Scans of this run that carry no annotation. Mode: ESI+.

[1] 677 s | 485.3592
vs [> 60 %]: m/z 485.358
m [5–25 %]: m/z 229.152 / 193.063 / 145.107 / 222.983 / 203.100 / 365.287 / 235.130 / 470.327 / 218.918 / 191.011 / 206.126 / 245.131 / 329.239 / 336.193 / 143.086 / 283.260 / 293.311 / 467.357 / 119.085 / 165.020 / 291.149

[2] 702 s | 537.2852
vs [> 60 %]: m/z 537.283
s [25–60 %]: m/z 509.290
m [5–25 %]: m/z 510.294 / 165.092 / 522.257 / 401.264 / 437.265 / 463.246 / 422.238 / 508.246 / 511.293
w [≤ 5 %]: m/z 494.260 / 435.195 / 438.273 / 521.241 / 436.255 / 535.313 / 402.270 / 479.252 / 509.370 / 361.188 / 435.255

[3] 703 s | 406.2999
vs [> 60 %]: m/z 406.300 / 165.096 / 303.148
s [25–60 %]: m/z 163.003 / 76.045 / 135.121 / 310.127 / 404.294 / 293.181 / 167.042 / 105.070 / 135.967 / 223.141 / 165.035 / 252.105 / 149.136 / 95.086 / 237.958 / 248.911 / 389.209 / 130.085 / 198.991

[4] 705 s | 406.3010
vs [> 60 %]: m/z 406.299
s [25–60 %]: m/z 213.038
m [5–25 %]: m/z 404.266 / 105.093 / 381.363 / 133.086 / 115.051 / 197.028 / 214.037 / 188.034 / 144.923 / 288.257 / 195.023 / 202.999 / 105.034 / 107.053 / 171.064 / 192.981 / 204.878 / 285.136 / 233.238 / 301.831

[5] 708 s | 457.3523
vs [> 60 %]: m/z 457.347
m [5–25 %]: m/z 203.177 / 163.148 / 315.220 / 121.105 / 308.156 / 247.039 / 149.021 / 161.130 / 247.243 / 247.180 / 351.015 / 411.364 / 179.171 / 105.071 / 418.236 / 280.254 / 159.116 / 161.916 / 361.172 / 165.122 / 177.168

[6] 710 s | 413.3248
vs [> 60 %]: m/z 413.323
m [5–25 %]: m/z 107.089 / 175.155 / 111.077 / 130.964 / 257.218 / 382.221 / 384.272 / 149.096 / 125.087 / 123.118 / 219.180 / 209.119 / 93.073 / 166.012 / 166.998 / 176.119 / 94.071 / 121.094 / 336.288 / 135.120 / 193.166

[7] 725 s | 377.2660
vs [> 60 %]: m/z 377.264
s [25–60 %]: m/z 113.060
m [5–25 %]: m/z 295.260 / 189.004 / 334.170 / 109.099 / 165.164 / 181.051 / 165.025 / 193.046 / 251.077 / 201.025 / 151.987 / 229.026 / 172.991 / 265.094 / 128.977 / 142.998 / 375.287 / 283.113 / 231.015 / 126.979

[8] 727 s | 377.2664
vs [> 60 %]: m/z 377.264
s [25–60 %]: m/z 113.060
m [5–25 %]: m/z 295.258 / 185.014 / 170.995 / 167.033 / 157.024 / 125.022 / 334.167 / 243.044 / 174.997 / 335.179 / 165.023 / 202.045 / 352.184 / 104.918 / 114.134 / 140.999 / 199.061 / 146.978 / 189.005 / 142.986

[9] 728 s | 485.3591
vs [> 60 %]: m/z 485.359
m [5–25 %]: m/z 483.335 / 187.039 / 307.023 / 343.300 / 189.161 / 266.121
w [≤ 5 %]: m/z 203.089 / 131.091 / 166.984 / 319.157 / 130.962 / 187.148 / 134.982 / 222.085 / 237.213 / 170.111 / 213.042 / 243.016 / 287.808 / 48.045 / 175.144

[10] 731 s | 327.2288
vs [> 60 %]: m/z 327.229
m [5–25 %]: m/z 325.210 / 233.895 / 116.975 / 265.256 / 222.860 / 93.094 / 154.136 / 220.865 / 279.190 / 158.968 / 244.892 / 203.177 / 95.047 / 141.034 / 178.985 / 239.900 / 261.890 / 171.002 / 138.008 / 103.055 / 142.998

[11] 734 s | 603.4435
vs [> 60 %]: m/z 603.443
m [5–25 %]: m/z 419.290 / 325.207 / 470.680 / 301.129 / 199.026 / 365.150 / 259.093 / 181.054 / 226.174 / 284.178 / 281.183 / 315.234 / 95.088 / 196.022 / 313.170 / 240.159 / 318.089 / 351.999 / 185.898 / 285.869 / 337.269

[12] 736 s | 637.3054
vs [> 60 %]: m/z 581.242
s [25–60 %]: m/z 393.086 / 582.246 / 525.179 / 337.023 / 637.305
m [5–25 %]: m/z 469.117 / 327.230 / 526.184 / 335.260 / 239.044 / 581.322 / 394.088 / 147.117
w [≤ 5 %]: m/z 161.131

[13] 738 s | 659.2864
vs [> 60 %]: m/z 659.287
m [5–25 %]: m/z 301.141 / 381.295 / 347.295 / 403.103 / 133.099 / 99.043 / 164.163 / 125.134 / 335.262 / 222.035 / 612.747 / 545.087 / 323.193 / 558.248 / 297.180 / 656.469 / 211.873 / 400.394 / 275.935 / 293.801 / 575.521

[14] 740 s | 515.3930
vs [> 60 %]: m/z 515.391
m [5–25 %]: m/z 512.495 / 381.295 / 256.078 / 382.400 / 258.086 / 386.047 / 402.429 / 380.742 / 431.111 / 280.943 / 398.221 / 95.053 / 373.155 / 389.193 / 382.303 / 239.881 / 240.137 / 339.833 / 376.777 / 359.203 / 415.254

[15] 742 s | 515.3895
vs [> 60 %]: m/z 515.388
s [25–60 %]: m/z 513.350 / 257.249
m [5–25 %]: m/z 420.916 / 251.937 / 261.225 / 256.269 / 377.055 / 173.156 / 123.088 / 290.946 / 438.251 / 258.254 / 372.337 / 167.041 / 260.025 / 471.729 / 261.132 / 137.094 / 234.914 / 440.147 / 318.976

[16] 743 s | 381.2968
vs [> 60 %]: m/z 381.296
m [5–25 %]: m/z 123.116 / 343.222 / 95.049 / 303.265 / 180.042 / 379.280 / 214.254 / 213.883 / 189.047 / 106.143 / 132.998 / 267.140 / 257.814 / 118.087 / 125.056 / 172.998 / 183.051 / 133.097 / 165.186 / 131.005 / 192.994

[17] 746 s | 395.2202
vs [> 60 %]: m/z 173.010 / 189.005 / 170.995 / 174.989
s [25–60 %]: m/z 158.995 / 184.987 / 185.010 / 199.023 / 313.167 / 167.037 / 349.189 / 199.004 / 213.041
m [5–25 %]: m/z 331.178 / 190.999 / 131.000 / 177.004 / 116.974 / 98.975 / 209.083 / 333.174 / 156.982

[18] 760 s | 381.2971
vs [> 60 %]: m/z 185.010 / 189.005 / 174.990
s [25–60 %]: m/z 199.025 / 142.999 / 170.995 / 191.001 / 184.986 / 187.007 / 167.038 / 181.050 / 203.023 / 131.001 / 183.046 / 152.994
m [5–25 %]: m/z 140.993 / 172.992 / 176.984 / 157.014 / 337.166 / 195.066 / 156.982

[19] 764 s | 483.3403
vs [> 60 %]: m/z 483.338
s [25–60 %]: m/z 481.381
m [5–25 %]: m/z 256.940 / 313.980 / 286.935 / 290.958 / 341.011 / 302.979 / 298.985 / 254.883 / 297.974 / 371.255 / 319.963 / 375.077 / 291.967 / 268.957 / 224.946 / 142.993 / 296.950 / 481.356 / 296.990 / 318.965

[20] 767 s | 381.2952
vs [> 60 %]: m/z 189.005 / 185.010 / 170.995 / 153.022 / 174.991
s [25–60 %]: m/z 131.001 / 199.027 / 203.020 / 184.985 / 339.183 / 149.012 / 186.982 / 157.018 / 172.992 / 142.999 / 154.998 / 199.001 / 191.002 / 176.989 / 241.074 / 187.006 / 169.017

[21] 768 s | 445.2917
vs [> 60 %]: m/z 445.289
m [5–25 %]: m/z 165.088 / 119.087 / 385.274 / 175.149 / 298.810 / 221.156 / 131.084 / 271.056 / 244.065 / 426.382 / 259.061 / 314.871 / 368.924 / 123.081 / 135.113 / 227.191 / 349.185 / 355.086 / 153.096 / 213.156 / 255.166

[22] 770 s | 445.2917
vs [> 60 %]: m/z 445.293
s [25–60 %]: m/z 165.093
m [5–25 %]: m/z 345.234 / 385.275 / 425.266 / 147.124 / 191.110 / 193.121 / 251.096 / 165.124 / 135.086 / 153.032 / 187.150 / 149.139 / 181.053 / 385.317 / 260.172 / 119.086 / 189.170 / 131.083 / 242.014 / 161.132

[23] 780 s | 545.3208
vs [> 60 %]: m/z 545.322
s [25–60 %]: m/z 543.414
m [5–25 %]: m/z 131.094 / 131.996 / 157.104 / 290.231 / 265.085 / 136.148 / 225.155 / 390.324 / 393.479 / 400.334 / 309.987 / 363.814 / 454.338 / 405.125 / 226.045 / 349.245 / 407.004 / 515.257 / 165.091 / 386.102

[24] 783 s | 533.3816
vs [> 60 %]: m/z 407.311
s [25–60 %]: m/z 408.322
m [5–25 %]: m/z 533.380 / 389.310 / 409.326 / 531.535 / 253.923 / 377.074 / 407.413 / 238.922 / 295.958 / 352.723 / 234.966 / 331.088 / 165.096 / 467.786 / 127.085 / 320.846 / 354.053 / 275.799 / 259.025 / 313.016

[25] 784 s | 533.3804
vs [> 60 %]: m/z 407.311
s [25–60 %]: m/z 408.315
m [5–25 %]: m/z 533.375 / 409.316 / 121.100
w [≤ 5 %]: m/z 298.980 / 389.302 / 393.747 / 289.118 / 148.047 / 250.202

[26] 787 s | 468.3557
vs [> 60 %]: m/z 468.358
s [25–60 %]: m/z 186.066
m [5–25 %]: m/z 305.277 / 466.537 / 306.289 / 228.037 / 226.937 / 149.131 / 297.314 / 184.853 / 305.350 / 175.144 / 151.013 / 253.866 / 270.311 / 299.790 / 156.982 / 366.968 / 200.869 / 268.111 / 341.291 / 412.185

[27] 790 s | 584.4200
vs [> 60 %]: m/z 299.138
s [25–60 %]: m/z 504.363
m [5–25 %]: m/z 173.133 / 352.233 / 159.116 / 300.139 / 145.104 / 147.117 / 185.130 / 404.311 / 183.120 / 197.131 / 109.106 / 133.096 / 443.247 / 221.144 / 171.115 / 247.199 / 165.090 / 299.207 / 402.896 / 149.098

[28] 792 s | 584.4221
vs [> 60 %]: m/z 299.139
s [25–60 %]: m/z 286.132 / 300.140
m [5–25 %]: m/z 301.150 / 297.121 / 107.085 / 287.130 / 286.191 / 221.152 / 504.358 / 145.101 / 283.210 / 505.370 / 366.255 / 287.205 / 165.091 / 189.129 / 352.243 / 156.090 / 184.120 / 197.126 / 223.147

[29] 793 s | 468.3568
vs [> 60 %]: m/z 468.355
m [5–25 %]: m/z 361.205 / 184.884 / 140.070 / 225.102 / 186.067 / 159.006 / 171.002 / 187.070 / 174.009 / 302.146 / 376.684 / 465.365 / 198.075 / 119.146 / 155.016 / 165.095 / 211.078 / 418.379 / 109.105 / 149.138 / 173.991

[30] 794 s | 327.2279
vs [> 60 %]: m/z 327.228
s [25–60 %]: m/z 256.262
m [5–25 %]: m/z 149.131 / 139.112 / 325.215 / 311.287 / 261.893 / 289.192 / 210.877 / 197.053 / 265.250 / 293.934 / 107.085 / 173.133 / 215.879 / 286.278 / 186.132 / 202.874 / 312.322 / 173.156 / 109.067 / 131.084

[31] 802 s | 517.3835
vs [> 60 %]: m/z 517.388
m [5–25 %]: m/z 148.052 / 515.367 / 296.153 / 110.074 / 325.211 / 231.145 / 316.142 / 456.131 / 260.095 / 191.889 / 401.297 / 396.110 / 181.097 / 196.061 / 313.018 / 282.277 / 187.062 / 167.066 / 215.954 / 262.151 / 502.318

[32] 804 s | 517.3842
vs [> 60 %]: m/z 517.387
m [5–25 %]: m/z 351.253 / 515.381 / 167.040 / 148.038 / 387.259 / 209.071 / 488.225 / 161.081 / 233.193 / 352.242 / 299.130 / 65.917 / 109.105 / 120.092 / 124.043 / 177.091 / 251.903 / 416.280 / 474.375 / 238.907 / 383.209

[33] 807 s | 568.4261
vs [> 60 %]: m/z 157.101 / 145.102 / 197.131 / 185.131 / 209.130 / 119.085 / 568.424
s [25–60 %]: m/z 147.117 / 171.118 / 338.260 / 175.148 / 146.104 / 107.087 / 133.101 / 225.161 / 173.130 / 159.115 / 169.100 / 181.101 / 143.084 / 211.146 / 223.146

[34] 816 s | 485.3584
vs [> 60 %]: m/z 485.358
m [5–25 %]: m/z 196.989 / 483.370 / 483.460 / 177.003 / 167.038 / 483.331 / 163.009 / 427.240 / 314.215 / 341.036 / 482.562 / 107.081 / 279.180 / 214.221 / 315.220 / 340.082 / 482.366 / 253.157 / 325.050 / 242.153 / 468.449

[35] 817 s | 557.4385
vs [> 60 %]: m/z 557.435
m [5–25 %]: m/z 165.095 / 301.189 / 553.477
w [≤ 5 %]: m/z 153.126 / 115.062 / 405.254 / 129.101 / 143.086 / 415.177 / 400.999 / 343.209 / 150.064 / 130.085 / 339.276 / 359.207 / 201.165 / 191.949 / 327.233 / 211.147 / 304.937 / 533.694

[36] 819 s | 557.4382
vs [> 60 %]: m/z 557.436
m [5–25 %]: m/z 555.380 / 284.295 / 265.166 / 284.826 / 335.151 / 169.120 / 327.208 / 309.277 / 235.173 / 258.025
w [≤ 5 %]: m/z 251.108 / 301.145 / 357.093 / 393.121 / 241.152 / 242.836 / 322.347 / 501.352 / 270.272 / 106.064 / 233.150

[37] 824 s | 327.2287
vs [> 60 %]: m/z 327.226
m [5–25 %]: m/z 233.896 / 177.159 / 124.085 / 325.208 / 230.857 / 220.867 / 232.856 / 244.891 / 192.871 / 253.090 / 269.142 / 256.253 / 271.158 / 213.119 / 155.087 / 176.842 / 222.876 / 211.115 / 247.164 / 168.038 / 233.870

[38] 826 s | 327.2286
vs [> 60 %]: m/z 327.227
m [5–25 %]: m/z 325.216 / 261.893 / 228.892 / 233.901 / 115.964 / 251.914 / 162.925 / 192.870 / 240.874 / 173.132 / 217.890 / 195.107 / 198.084 / 231.868 / 263.892 / 173.059 / 98.962 / 268.220 / 141.067 / 218.888 / 262.901

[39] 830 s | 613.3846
vs [> 60 %]: m/z 613.386
m [5–25 %]: m/z 297.067 / 303.169 / 516.810 / 135.118 / 178.105 / 269.100 / 261.228 / 107.961 / 335.133 / 305.239 / 257.076 / 353.199 / 501.147 / 160.012 / 237.039 / 190.910 / 252.269 / 466.570 / 137.145 / 282.281 / 339.162

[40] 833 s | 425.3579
vs [> 60 %]: m/z 425.358
s [25–60 %]: m/z 165.091
m [5–25 %]: m/z 109.103 / 149.132 / 205.122 / 217.124 / 123.120 / 137.098 / 161.131 / 176.985 / 166.095 / 115.986 / 189.087 / 136.095 / 164.086 / 204.106 / 312.343 / 177.089 / 195.793 / 290.888 / 189.009 / 225.140

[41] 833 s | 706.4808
vs [> 60 %]: m/z 706.480
s [25–60 %]: m/z 505.324 / 621.419
m [5–25 %]: m/z 438.796 / 380.241 / 157.103 / 467.305 / 400.249 / 255.223 / 389.245 / 175.132 / 117.094 / 175.075 / 679.453 / 273.181 / 554.371 / 507.333 / 551.327 / 563.357 / 322.207 / 466.304 / 554.969

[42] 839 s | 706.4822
vs [> 60 %]: m/z 706.486
s [25–60 %]: m/z 496.331 / 505.335
m [5–25 %]: m/z 157.102 / 621.418 / 438.295 / 467.309 / 389.251 / 117.092 / 679.469 / 351.214 / 467.814 / 380.253 / 496.828 / 349.259 / 439.778 / 372.299 / 525.357 / 437.777 / 244.164 / 448.291 / 526.330

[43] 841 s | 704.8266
vs [> 60 %]: m/z 496.348 / 438.287 / 467.300
s [25–60 %]: m/z 505.336 / 467.802 / 409.762 / 621.410 / 371.240 / 380.738 / 351.218 / 563.373 / 176.139 / 175.129 / 694.997 / 438.792 / 380.243 / 342.207 / 496.320 / 343.216 / 447.280 / 503.316 / 554.373

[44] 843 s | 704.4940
vs [> 60 %]: m/z 157.103 / 389.252 / 496.326 / 438.291 / 505.322
s [25–60 %]: m/z 115.074 / 186.123 / 117.094 / 621.423 / 447.295 / 680.457 / 448.294 / 679.451 / 293.181 / 554.377 / 409.267 / 313.175 / 525.346 / 583.387 / 195.807 / 467.298 / 563.372

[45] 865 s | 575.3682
vs [> 60 %]: m/z 475.348 / 209.053
s [25–60 %]: m/z 105.001 / 476.353
m [5–25 %]: m/z 575.367 / 345.209 / 573.424 / 210.059 / 477.349 / 531.410 / 119.086 / 476.433 / 494.366 / 165.019 / 493.370 / 573.385 / 435.696 / 151.815 / 169.191 / 488.035 / 106.007 / 160.083

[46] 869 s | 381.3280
vs [> 60 %]: m/z 381.326
s [25–60 %]: m/z 187.122
m [5–25 %]: m/z 199.123 / 366.308 / 172.099 / 343.212 / 109.845 / 144.134 / 143.088 / 90.870 / 167.020 / 188.128 / 339.280 / 91.052 / 213.132 / 232.053 / 247.177 / 339.100 / 160.098 / 212.130 / 356.252 / 279.233

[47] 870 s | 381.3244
vs [> 60 %]: m/z 187.123
s [25–60 %]: m/z 381.326
m [5–25 %]: m/z 200.132 / 188.131 / 186.116 / 173.110 / 366.306 / 174.118 / 245.137 / 137.131 / 338.182 / 155.018 / 177.136 / 164.854 / 147.000 / 119.081 / 172.100 / 188.157 / 262.173 / 240.057 / 181.823 / 189.058

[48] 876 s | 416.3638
vs [> 60 %]: m/z 151.075
s [25–60 %]: m/z 191.104 / 150.068 / 416.363 / 152.082 / 123.079
m [5–25 %]: m/z 192.112 / 164.084 / 219.135 / 107.085 / 111.042 / 261.189 / 135.083 / 123.095 / 138.071 / 174.130 / 165.087 / 109.100 / 326.880 / 173.090 / 149.077 / 107.050

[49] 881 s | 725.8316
vs [> 60 %]: m/z 725.826
s [25–60 %]: m/z 438.285 / 409.784 / 389.244 / 563.372 / 467.816 / 99.083 / 186.117 / 108.088 / 670.443 / 447.286
m [5–25 %]: m/z 65.941 / 313.194 / 331.203 / 157.103 / 371.743 / 554.857 / 390.258 / 342.723 / 467.295 / 496.839 / 584.176

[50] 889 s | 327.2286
vs [> 60 %]: m/z 327.229
s [25–60 %]: m/z 325.216 / 243.880
m [5–25 %]: m/z 230.867 / 220.869 / 263.893 / 215.890 / 238.881 / 98.968 / 247.875 / 210.882 / 115.963 / 119.979 / 235.890 / 192.873 / 280.084 / 202.866 / 239.887 / 124.164 / 224.780 / 246.010 / 252.086

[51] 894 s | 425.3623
vs [> 60 %]: m/z 165.091
s [25–60 %]: m/z 191.109 / 425.363
m [5–25 %]: m/z 139.076 / 219.138 / 163.110 / 233.157 / 137.096 / 205.126 / 261.185 / 201.128 / 215.148 / 149.098 / 159.119 / 177.091 / 174.986 / 135.078 / 315.199 / 187.155 / 153.020 / 359.275 / 331.287

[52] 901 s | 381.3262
vs [> 60 %]: m/z 381.322 / 187.121
m [5–25 %]: m/z 211.126 / 201.136 / 343.190 / 137.140 / 197.103 / 239.180 / 228.160 / 189.186 / 317.284 / 186.112 / 201.170 / 52.928 / 131.002 / 162.131 / 174.108 / 167.868 / 275.119 / 109.100 / 112.988 / 213.137

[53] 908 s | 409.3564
vs [> 60 %]: m/z 187.122 / 409.356
m [5–25 %]: m/z 199.119 / 186.110 / 394.334 / 343.229 / 183.185 / 109.103 / 248.191 / 214.139 / 349.316 / 312.337 / 340.123 / 131.089 / 189.017 / 198.112 / 367.178 / 155.110 / 399.107 / 241.109 / 350.316 / 253.204

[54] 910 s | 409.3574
vs [> 60 %]: m/z 409.359
s [25–60 %]: m/z 187.122 / 173.109
m [5–25 %]: m/z 199.119 / 174.117 / 213.150 / 200.125 / 225.093 / 349.322 / 186.111 / 320.217 / 242.280 / 49.978 / 189.012 / 386.196 / 133.102 / 315.246 / 188.129 / 135.095 / 185.002 / 91.903 / 407.245

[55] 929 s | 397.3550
vs [> 60 %]: m/z 397.357
s [25–60 %]: m/z 187.124
m [5–25 %]: m/z 382.339 / 188.118 / 116.077 / 135.097 / 229.074 / 201.021 / 176.988 / 137.059 / 189.014 / 395.337 / 200.131 / 160.987 / 226.096 / 321.327 / 172.129 / 115.111 / 351.160 / 153.013 / 379.303 / 188.995

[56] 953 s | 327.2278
vs [> 60 %]: m/z 327.227
m [5–25 %]: m/z 233.903 / 238.876 / 220.865 / 230.861 / 325.209 / 251.913 / 174.860 / 128.963 / 253.901 / 261.895 / 194.870 / 202.870 / 155.086 / 199.148 / 116.974 / 325.258 / 126.969 / 149.019 / 215.890 / 232.874 / 235.888

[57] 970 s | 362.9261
vs [> 60 %]: m/z 158.964
s [25–60 %]: m/z 226.949
m [5–25 %]: m/z 361.139 / 160.995 / 317.062 / 231.109 / 131.057 / 347.383 / 159.967 / 304.212 / 149.104 / 90.974 / 114.119 / 268.045 / 274.218 / 346.061 / 361.344 / 150.111 / 361.249 / 361.113 / 323.118 / 223.111

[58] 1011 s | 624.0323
vs [> 60 %]: m/z 622.029
m [5–25 %]: m/z 540.005 / 477.991 / 558.015 / 475.990
w [≤ 5 %]: m/z 393.971

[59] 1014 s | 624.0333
vs [> 60 %]: m/z 622.030
m [5–25 %]: m/z 540.007 / 477.990
w [≤ 5 %]: m/z 393.970 / 558.016 / 624.036

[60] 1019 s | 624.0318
vs [> 60 %]: m/z 622.029
m [5–25 %]: m/z 540.005 / 558.012 / 477.987 / 475.994
w [≤ 5 %]: m/z 455.988 / 393.969

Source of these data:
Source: Homo sapiens
Mass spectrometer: maXis
Study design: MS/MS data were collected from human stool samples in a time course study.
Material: stool
Method: maXis instrument, MS/MS
Title: Human Stool Study from Human Stool
